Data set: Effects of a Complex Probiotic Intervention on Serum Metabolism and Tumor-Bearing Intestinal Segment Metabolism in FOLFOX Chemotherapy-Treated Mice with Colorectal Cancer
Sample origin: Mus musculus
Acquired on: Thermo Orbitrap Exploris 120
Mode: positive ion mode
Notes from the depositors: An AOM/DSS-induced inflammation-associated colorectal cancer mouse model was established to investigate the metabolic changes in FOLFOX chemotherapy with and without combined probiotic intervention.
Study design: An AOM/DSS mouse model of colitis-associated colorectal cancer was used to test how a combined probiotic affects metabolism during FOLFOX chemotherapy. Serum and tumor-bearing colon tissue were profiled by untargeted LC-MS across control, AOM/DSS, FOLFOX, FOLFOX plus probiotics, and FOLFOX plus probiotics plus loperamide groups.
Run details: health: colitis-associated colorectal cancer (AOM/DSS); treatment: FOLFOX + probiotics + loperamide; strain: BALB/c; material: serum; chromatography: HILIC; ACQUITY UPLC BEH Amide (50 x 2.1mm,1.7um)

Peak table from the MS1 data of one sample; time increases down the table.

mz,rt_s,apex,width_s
102.128,12,1.6e6,11
247.087,13,2.2e5,3
527.258,13,2.3e5,2
504.324,14,3.2e6,2
351.017,15,5.3e5,3
914.779,15,2.4e6,3
758.222,15,2.0e6,2
248.070,15,1.5e6,3
151.087,15,1.3e6,2
924.799,16,3.3e6,3
575.503,16,2.9e6,3
918.755,16,2.8e6,3
848.769,16,2.7e6,3
844.739,16,2.5e6,3
618.477,16,2.3e6,3
367.336,16,2.3e6,3
1012.773,16,2.2e6,3
868.739,16,2.0e6,3
888.763,16,1.9e6,3
599.504,16,1.4e6,3
916.795,16,1.3e6,3
578.521,16,1.1e6,3
820.740,16,1.0e6,3
655.316,17,2.9e6,3
308.295,17,2.0e6,3
672.342,17,1.4e6,3
818.605,19,3.6e6,3
820.629,19,3.5e6,3
790.574,19,3.5e6,3
84.283,19,1.0e6,2
824.658,19,3.3e6,3
822.640,19,2.8e6,3
822.598,19,2.7e6,3
84.284,19,2.6e6,2
750.541,19,2.5e6,4
81.619,19,2.4e6,3
748.581,19,1.9e6,3
768.552,19,1.8e6,5
849.660,19,1.7e6,3
730.535,19,1.7e6,2
850.669,19,1.6e6,3
766.536,19,1.5e6,2
761.495,19,1.4e6,3
88.958,19,1.3e6,3
90.403,19,1.3e6,2
862.630,19,1.2e6,2
860.615,19,1.2e6,3
864.646,19,8.7e5,3
740.520,19,8.4e5,3
89.069,19,7.0e5,3
764.558,19,5.3e5,3
778.574,20,3.5e6,3
87.624,20,3.3e6,3
724.526,20,2.9e6,4
754.574,20,2.5e6,3
87.736,20,1.8e6,3
720.590,20,1.7e6,3
794.566,20,1.6e6,5
728.558,20,1.5e6,3
730.575,20,1.3e6,3
833.650,20,1.3e6,3
774.637,20,1.2e6,3
852.685,20,1.1e6,3
802.670,20,1.1e6,3
700.527,20,8.9e5,4
90.515,20,8.3e5,3
878.697,20,7.5e5,3
876.686,20,7.5e5,3
86.840,20,5.9e5,4
731.607,21,3.5e6,3
785.652,21,3.2e6,3
729.592,21,2.9e6,4
78.175,21,2.5e6,3
799.671,21,1.9e6,4
757.623,21,1.3e6,4
78.287,21,1.1e6,3
783.638,21,9.3e5,3
828.685,21,8.5e5,3
717.592,21,7.4e5,3
90.410,21,6.9e5,3
727.574,21,6.0e5,3
140.002,21,5.8e5,3
353.253,21,3.0e5,3
689.558,21,2.4e6,4
741.529,21,1.7e6,7
86.728,21,1.4e6,5
900.799,21,1.1e6,2
259.151,21,1.0e6,3
199.001,21,5.0e5,3
97.076,21,3.9e5,5
836.666,21,3.2e5,3
828.551,22,3.3e6,5
822.539,22,2.9e6,5
848.557,22,2.9e6,5
725.560,22,2.4e6,3
295.211,22,1.5e6,5
846.539,22,1.1e6,5
845.530,22,1.1e6,5
772.529,22,9.2e5,3
88.503,22,7.1e5,5
